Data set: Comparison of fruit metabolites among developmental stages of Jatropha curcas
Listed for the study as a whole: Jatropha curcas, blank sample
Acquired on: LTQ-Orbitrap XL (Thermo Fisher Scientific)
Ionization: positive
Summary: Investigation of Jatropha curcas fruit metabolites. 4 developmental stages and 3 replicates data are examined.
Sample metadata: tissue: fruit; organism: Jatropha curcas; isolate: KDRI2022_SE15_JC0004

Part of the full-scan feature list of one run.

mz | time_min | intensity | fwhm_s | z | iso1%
118.086 | 11.22 | 5.7e4 | 15 | - | -
179.070 | 11.22 | 5.1e4 | 15 | - | -
223.020 | 11.22 | 5.0e4 | 19 | - | -
552.355 | 11.22 | 4.8e4 | 66 | - | -
141.959 | 11.25 | 1.3e5 | 127 | - | -
300.290 | 11.25 | 6.7e4 | 142 | - | -
564.268 | 11.25 | 6.5e4 | 47 | - | -
250.153 | 11.25 | 6.3e4 | 15 | - | -
208.191 | 11.25 | 3.9e4 | 116 | - | -
818.412 | 11.28 | 2.8e5 | 577 | 2 | 81
551.352 | 11.28 | 1.8e5 | 265 | 2 | 74
415.198 | 11.28 | 6.5e4 | 24 | - | -
185.117 | 11.28 | 4.0e4 | 71 | - | -
374.144 | 11.28 | 3.5e4 | 32 | - | -
207.044 | 11.32 | 9.7e4 | 13 | - | -
141.091 | 11.32 | 4.2e4 | 39 | - | -
116.976 | 11.32 | 3.9e4 | 55 | - | -
253.068 | 11.32 | 3.6e4 | 13 | - | -
188.092 | 11.35 | 1.0e5 | 13 | - | -
1139.652 | 11.35 | 8.5e4 | 165 | - | -
235.175 | 11.35 | 5.9e4 | 86 | - | -
153.016 | 11.35 | 3.9e4 | 28 | - | -
206.102 | 11.38 | 6.6e4 | 13 | - | -
320.080 | 11.38 | 3.6e4 | 9 | - | -
127.039 | 11.41 | 2.2e5 | 32 | - | -
254.087 | 11.44 | 7.6e4 | 28 | - | -
219.050 | 11.44 | 5.6e4 | 32 | - | -
558.585 | 11.47 | 3.8e4 | 17 | - | -
176.055 | 11.50 | 8.6e4 | 22 | - | -
103.095 | 11.53 | 2.2e5 | 466 | - | -
282.118 | 11.53 | 6.2e4 | 30 | - | -
237.060 | 11.53 | 3.5e4 | 26 | - | -
196.046 | 11.56 | 1.3e5 | 9 | - | -
171.029 | 11.59 | 6.6e4 | 15 | - | -
206.066 | 11.59 | 4.8e4 | 11 | - | -
153.016 | 11.59 | 3.6e4 | 11 | - | -
113.035 | 11.63 | 3.7e5 | 11 | - | -
229.155 | 11.63 | 2.2e5 | 49 | - | -
139.050 | 11.63 | 1.2e5 | 9 | - | -
233.149 | 11.63 | 4.2e4 | 13 | - | -
129.055 | 11.63 | 3.8e4 | 26 | - | -
147.065 | 11.66 | 5.4e4 | 11 | - | -
174.076 | 11.66 | 4.3e4 | 54 | - | -
342.139 | 11.69 | 1.0e5 | 22 | - | -
166.072 | 11.69 | 5.0e4 | 8 | - | -
195.123 | 11.69 | 3.8e4 | 87 | - | -
350.090 | 11.72 | 1.2e5 | 9 | - | -
284.134 | 11.72 | 6.3e4 | 21 | - | -
444.171 | 11.72 | 3.4e4 | 9 | - | -
325.685 | 11.75 | 4.5e4 | 7 | - | -
241.180 | 11.75 | 3.7e4 | 79 | - | -
132.105 | 11.75 | 3.6e4 | 11 | - | -
297.058 | 11.78 | 1.0e5 | 150 | - | -
374.144 | 11.78 | 7.9e4 | 6 | - | -
212.092 | 11.78 | 5.9e4 | 7 | - | -
153.016 | 11.78 | 3.7e4 | 15 | - | -
325.292 | 11.78 | 3.3e4 | 13 | - | -
344.155 | 11.81 | 9.7e4 | 15 | - | -
241.216 | 11.81 | 4.0e4 | 30 | - | -
230.158 | 11.81 | 3.8e4 | 41 | - | -
230.024 | 11.85 | 2.6e5 | 13 | - | -
127.039 | 11.85 | 2.0e5 | 84 | - | -
279.029 | 11.85 | 9.8e4 | 10 | - | -
321.076 | 11.85 | 8.4e4 | 10 | - | -
207.008 | 11.85 | 8.0e4 | 13 | - | -
248.035 | 11.85 | 6.7e4 | 13 | - | -
291.107 | 11.85 | 4.1e4 | 11 | - | -
263.016 | 11.85 | 3.8e4 | 13 | - | -
351.087 | 11.85 | 3.6e4 | 13 | - | -
309.118 | 11.88 | 2.1e5 | 15 | 1 | 12
249.055 | 11.88 | 1.7e5 | 13 | - | -
161.081 | 11.88 | 1.5e5 | 11 | - | -
235.021 | 11.88 | 6.5e4 | 13 | - | -
295.079 | 11.88 | 4.9e4 | 15 | - | -
188.997 | 11.88 | 4.6e4 | 13 | - | -
364.197 | 11.88 | 4.0e4 | 11 | - | -
213.980 | 11.88 | 3.9e4 | 10 | - | -
587.941 | 11.88 | 3.4e4 | 11 | 3 | 160
188.055 | 11.91 | 3.1e5 | 15 | 1 | 8
143.070 | 11.91 | 7.1e4 | 15 | - | -
170.045 | 11.91 | 5.5e4 | 15 | - | -
101.023 | 11.91 | 3.3e4 | 10 | - | -
247.165 | 11.94 | 7.0e4 | 7 | - | -
260.160 | 11.94 | 5.8e4 | 17 | - | -
227.139 | 11.94 | 3.9e4 | 21 | - | -
320.060 | 11.94 | 3.6e4 | 13 | - | -
378.044 | 11.94 | 3.3e4 | 25 | - | -
165.055 | 11.97 | 1.2e5 | 10 | - | -
546.278 | 11.97 | 9.7e4 | 26 | - | -
225.037 | 11.97 | 3.3e4 | 161 | - | -
534.937 | 11.97 | 3.3e4 | 11 | - | -
157.086 | 11.97 | 3.3e4 | 25 | - | -
193.132 | 12.00 | 3.1e5 | 8 | 2 | 16
176.032 | 12.00 | 2.0e5 | 133 | - | -
247.129 | 12.00 | 9.2e4 | 9 | - | -
532.187 | 12.04 | 9.0e4 | 19 | 1 | 25
237.019 | 12.04 | 6.2e4 | 100 | - | -
173.030 | 12.04 | 4.0e4 | 47 | - | -
797.256 | 12.04 | 3.4e4 | 19 | - | -
446.152 | 12.07 | 1.8e5 | 15 | 1 | 18
